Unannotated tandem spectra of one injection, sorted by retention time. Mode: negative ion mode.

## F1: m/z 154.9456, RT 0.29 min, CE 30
```text
72.9914 / 0.02
154.9456 / 1.00
```

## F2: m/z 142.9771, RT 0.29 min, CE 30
```text
75.7347 / 0.12
84.4845 / 0.14
111.8244 / 0.13
142.9771 / 1.00
```

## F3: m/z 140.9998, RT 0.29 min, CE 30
```text
84.5797 / 0.86
104.8038 / 1.00
125.9010 / 0.95
133.0119 / 0.86
```

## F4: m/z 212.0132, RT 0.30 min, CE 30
```text
92.0489 / 0.28
134.0263 / 0.05
136.0420 / 0.23
140.9996 / 0.30
146.0957 / 0.48
148.1114 / 1.00
156.0108 / 0.22
```

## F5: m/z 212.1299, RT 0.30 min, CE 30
```text
92.0488 / 0.34
134.0264 / 0.06
136.0418 / 0.25
140.9997 / 0.32
146.0957 / 0.47
148.1114 / 1.00
156.0107 / 0.23
```

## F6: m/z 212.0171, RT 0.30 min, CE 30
```text
92.0488 / 0.28
134.0262 / 0.06
136.0419 / 0.25
140.9998 / 0.36
146.0957 / 0.46
148.1114 / 1.00
156.0108 / 0.28
```

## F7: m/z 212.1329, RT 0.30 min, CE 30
```text
92.0489 / 0.31
134.0263 / 0.05
136.0420 / 0.24
140.9998 / 0.32
146.0958 / 0.49
148.1114 / 1.00
156.0108 / 0.23
212.1348 / 0.07
```

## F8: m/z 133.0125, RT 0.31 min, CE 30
```text
71.0121 / 0.47
76.9724 / 0.07
89.0222 / 0.08
102.8892 / 0.07
115.0018 / 1.00
128.1237 / 0.07
133.0121 / 0.14
```

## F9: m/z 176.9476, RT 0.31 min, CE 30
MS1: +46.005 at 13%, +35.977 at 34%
```text
94.9787 / 0.09
156.9413 / 1.00
158.9373 / 0.09
176.9476 / 0.23
```

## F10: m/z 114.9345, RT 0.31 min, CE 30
```text
71.0119 / 0.01
114.9345 / 1.00
```

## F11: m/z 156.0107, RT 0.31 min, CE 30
```text
78.9716 / 0.02
79.9792 / 0.02
92.0488 / 0.45
156.0106 / 1.00
```

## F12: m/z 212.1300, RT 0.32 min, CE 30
```text
92.0489 / 0.33
134.0264 / 0.05
136.0421 / 0.25
140.9997 / 0.35
146.0957 / 0.48
148.1114 / 1.00
156.0107 / 0.21
```

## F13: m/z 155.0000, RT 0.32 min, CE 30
```text
72.9915 / 1.00
```

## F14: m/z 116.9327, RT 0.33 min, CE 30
```text
99.9240 / 0.19
116.9344 / 1.00
```

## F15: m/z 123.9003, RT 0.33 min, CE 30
```text
73.1389 / 0.02
82.9913 / 0.02
89.5911 / 0.02
116.2431 / 0.02
123.9004 / 1.00
```

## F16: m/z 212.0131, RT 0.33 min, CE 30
```text
92.0489 / 0.30
134.0265 / 0.06
136.0420 / 0.23
140.9997 / 0.35
146.0958 / 0.51
148.1113 / 1.00
156.0107 / 0.22
```

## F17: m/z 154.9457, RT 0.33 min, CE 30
```text
72.9913 / 0.02
154.9456 / 1.00
```

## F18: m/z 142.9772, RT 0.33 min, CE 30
```text
71.9792 / 0.16
142.9768 / 1.00
```

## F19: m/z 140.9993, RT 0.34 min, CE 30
```text
79.0462 / 0.93
82.9555 / 1.00
83.8920 / 0.90
```

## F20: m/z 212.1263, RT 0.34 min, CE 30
```text
92.0488 / 0.35
136.0418 / 0.27
140.9997 / 0.37
146.0957 / 0.51
148.1114 / 1.00
156.0110 / 0.22
```

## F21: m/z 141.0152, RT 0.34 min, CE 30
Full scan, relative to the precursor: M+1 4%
```text
89.9197 / 0.65
141.0185 / 1.00
```

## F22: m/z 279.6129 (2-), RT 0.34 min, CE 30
```text
96.9583 / 0.38
279.6127 / 1.00
462.2660 / 0.32
463.2697 / 0.05
```

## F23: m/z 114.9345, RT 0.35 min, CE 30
```text
71.0118 / 0.01
114.9345 / 1.00
```

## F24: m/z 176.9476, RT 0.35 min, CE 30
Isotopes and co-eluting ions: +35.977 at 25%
```text
94.9789 / 0.05
156.9413 / 1.00
158.9362 / 0.10
176.9476 / 0.21
```

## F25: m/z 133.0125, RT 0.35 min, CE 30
```text
71.0121 / 0.69
115.0019 / 1.00
133.0119 / 0.18
```

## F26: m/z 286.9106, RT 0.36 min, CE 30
```text
123.9008 / 0.22
170.8802 / 0.23
198.1864 / 1.00
207.0087 / 0.25
216.1222 / 0.33
228.8407 / 0.49
```

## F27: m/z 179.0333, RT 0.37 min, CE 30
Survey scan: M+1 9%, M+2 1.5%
```text
135.0434 / 1.00
179.0334 / 0.30
```

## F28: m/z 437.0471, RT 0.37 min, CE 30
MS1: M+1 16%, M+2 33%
```text
82.9524 / 1.00
179.0335 / 0.05
191.0544 / 0.09
353.0855 / 0.05
```

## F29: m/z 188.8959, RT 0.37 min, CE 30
```text
71.0122 / 0.05
82.9524 / 1.00
89.0227 / 0.07
109.0277 / 0.39
```

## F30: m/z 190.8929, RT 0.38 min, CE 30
```text
82.9523 / 0.13
85.0277 / 1.00
87.0072 / 0.11
93.0327 / 0.32
109.0275 / 0.49
111.0070 / 0.59
111.0432 / 0.13
127.0384 / 0.30
163.0012 / 0.15
173.0440 / 0.16
```

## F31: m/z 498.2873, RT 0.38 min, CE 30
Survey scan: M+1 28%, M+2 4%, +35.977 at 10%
```text
196.7683 / 0.01
498.2872 / 1.00
```

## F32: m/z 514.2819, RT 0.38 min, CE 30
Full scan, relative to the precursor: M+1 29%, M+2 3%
```text
514.0978 / 0.01
514.1379 / 0.01
514.2817 / 1.00
514.4258 / 0.01
514.4603 / 0.01
```

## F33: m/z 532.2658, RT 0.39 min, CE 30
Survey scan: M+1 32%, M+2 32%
```text
82.9524 / 1.00
196.5835 / 0.05
```

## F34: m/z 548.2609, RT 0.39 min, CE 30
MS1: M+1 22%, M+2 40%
```text
82.9524 / 1.00
```

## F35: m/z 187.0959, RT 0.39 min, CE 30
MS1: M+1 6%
```text
97.0642 / 0.06
107.0486 / 0.11
125.0954 / 1.00
187.0955 / 0.59
```

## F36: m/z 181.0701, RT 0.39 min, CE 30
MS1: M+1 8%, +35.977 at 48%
```text
71.0122 / 0.49
73.0278 / 0.18
83.0122 / 0.03
85.0278 / 0.08
89.0227 / 0.31
97.0277 / 0.04
101.0227 / 0.52
113.0227 / 0.08
115.0386 / 0.03
119.0331 / 0.07
131.0331 / 0.03
163.0594 / 0.08
181.0700 / 1.00
```

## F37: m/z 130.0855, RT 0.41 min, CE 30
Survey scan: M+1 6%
```text
130.0619 / 0.01
130.0856 / 1.00
130.1154 / 0.01
```

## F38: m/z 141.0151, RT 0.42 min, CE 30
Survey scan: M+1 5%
```text
86.4435 / 0.51
99.7765 / 0.56
131.5450 / 0.55
141.0159 / 1.00
```

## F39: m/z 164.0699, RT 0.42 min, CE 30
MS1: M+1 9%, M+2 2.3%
```text
72.0074 / 0.24
122.0232 / 0.07
147.0434 / 1.00
149.0100 / 0.13
164.0699 / 0.67
```

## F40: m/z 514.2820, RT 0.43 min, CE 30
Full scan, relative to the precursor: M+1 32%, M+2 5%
```text
514.0977 / 0.01
514.1369 / 0.01
514.2817 / 1.00
514.4247 / 0.01
514.5201 / 0.01
```

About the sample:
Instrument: Thermo Q Exactive Plus Orbitrap
Method: CSH, negative mode
Run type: pooled QC
Sample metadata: material: Jejunum
Dataset: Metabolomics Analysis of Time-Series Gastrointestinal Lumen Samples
